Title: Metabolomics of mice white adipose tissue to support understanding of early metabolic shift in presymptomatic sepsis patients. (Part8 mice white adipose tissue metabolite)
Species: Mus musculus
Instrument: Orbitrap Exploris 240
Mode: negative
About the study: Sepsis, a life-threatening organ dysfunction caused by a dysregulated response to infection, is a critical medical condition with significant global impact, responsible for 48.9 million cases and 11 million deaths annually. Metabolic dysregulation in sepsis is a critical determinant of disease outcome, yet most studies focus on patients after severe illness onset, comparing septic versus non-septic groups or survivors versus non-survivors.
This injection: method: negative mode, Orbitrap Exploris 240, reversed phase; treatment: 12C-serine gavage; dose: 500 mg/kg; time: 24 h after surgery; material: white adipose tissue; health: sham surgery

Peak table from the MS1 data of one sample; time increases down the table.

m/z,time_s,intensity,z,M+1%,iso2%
766.695,560,2.9e4,-,-,-
309.856,560,4.3e4,-,-,-
214.926,560,3.8e4,-,-,-
822.727,560,3.2e4,-,-,-
756.741,560,3.2e4,-,-,-
404.954,560,3.0e4,-,-,-
330.899,560,2.7e4,-,-,-
573.789,561,3.5e4,-,-,-
83.931,561,3.5e4,-,-,-
285.853,561,3.0e4,-,-,-
271.873,561,2.9e4,-,-,-
532.789,561,2.8e4,-,-,-
306.908,562,3.4e4,-,-,-
187.842,562,2.9e4,-,-,-
174.865,562,2.8e4,-,-,-
294.880,562,4.3e4,-,-,-
541.824,562,4.1e4,-,-,-
102.957,562,3.9e4,-,-,-
256.921,562,3.6e4,-,-,-
318.872,562,3.3e4,-,-,-
778.711,562,3.1e4,-,-,-
518.831,562,2.9e4,-,-,-
309.174,562,2.9e4,-,-,-
343.893,563,2.8e4,-,-,-
426.829,564,3.5e4,-,-,-
233.890,564,3.0e4,-,-,-
294.954,564,5.2e4,-,-,-
221.842,564,3.5e4,-,-,-
690.694,564,3.1e4,-,-,-
166.994,564,2.7e4,-,-,-
794.085,565,6.0e4,-,-,-
690.749,565,5.1e4,-,-,-
515.201,565,5.0e4,-,-,-
100.953,565,3.3e4,-,-,-
505.173,565,8.7e4,1,40,37
361.166,565,7.3e4,-,-,-
429.154,565,4.0e4,-,-,-
302.874,565,3.7e4,-,-,-
417.849,565,3.7e4,-,-,-
654.805,565,3.6e4,-,-,-
398.887,565,3.5e4,-,-,-
483.792,565,3.0e4,-,-,-
236.920,565,3.0e4,-,-,-
102.934,566,8.0e4,-,-,-
378.157,566,6.3e4,-,-,-
669.749,566,5.0e4,-,-,-
171.947,566,4.1e4,-,-,-
455.188,566,3.3e4,-,-,-
127.942,566,3.1e4,-,-,-
507.876,566,3.0e4,-,-,-
486.160,566,2.9e4,-,-,-
223.901,567,1.3e5,-,-,-
219.951,567,9.9e4,-,-,-
502.224,567,8.4e4,-,-,-
132.923,567,3.9e4,-,-,-
673.742,567,3.8e4,-,-,-
357.922,567,3.8e4,-,-,-
146.942,567,3.1e4,-,-,-
159.009,567,3.0e4,-,-,-
570.211,567,2.9e4,-,-,-
471.115,567,1.3e5,-,-,-
539.102,567,1.2e5,-,-,-
461.159,567,1.1e5,-,-,-
410.162,567,1.1e5,-,-,-
675.078,567,6.9e4,-,-,-
607.089,567,6.5e4,-,-,-
199.887,567,5.8e4,-,-,-
564.198,567,5.4e4,-,-,-
784.056,567,5.1e4,-,-,-
407.879,567,5.0e4,-,-,-
175.961,567,4.8e4,-,-,-
158.939,567,3.9e4,-,-,-
795.087,567,3.9e4,-,-,-
554.168,567,3.9e4,-,-,-
330.827,567,3.7e4,-,-,-
203.074,567,3.7e4,-,-,-
126.905,567,3.6e4,-,-,-
89.941,567,3.6e4,-,-,-
327.906,567,3.3e4,-,-,-
517.780,567,3.3e4,-,-,-
545.272,567,3.3e4,-,-,-
119.033,567,3.2e4,-,-,-
221.940,567,3.0e4,-,-,-
136.906,567,2.7e4,-,-,-
519.778,568,3.6e4,-,-,-
512.118,568,3.5e4,-,-,-
159.887,568,3.4e4,-,-,-
617.045,568,3.4e4,-,-,-
256.921,568,3.4e4,-,-,-
147.942,568,3.3e4,-,-,-
276.896,568,3.3e4,-,-,-
228.897,568,2.7e4,-,-,-
455.142,569,3.7e4,-,-,-
214.926,569,3.7e4,-,-,-
515.823,569,3.4e4,-,-,-
158.893,569,2.8e4,-,-,-
451.808,569,2.8e4,-,-,-
666.060,569,5.6e4,-,-,-
529.147,569,5.1e4,-,-,-
274.859,569,4.8e4,-,-,-
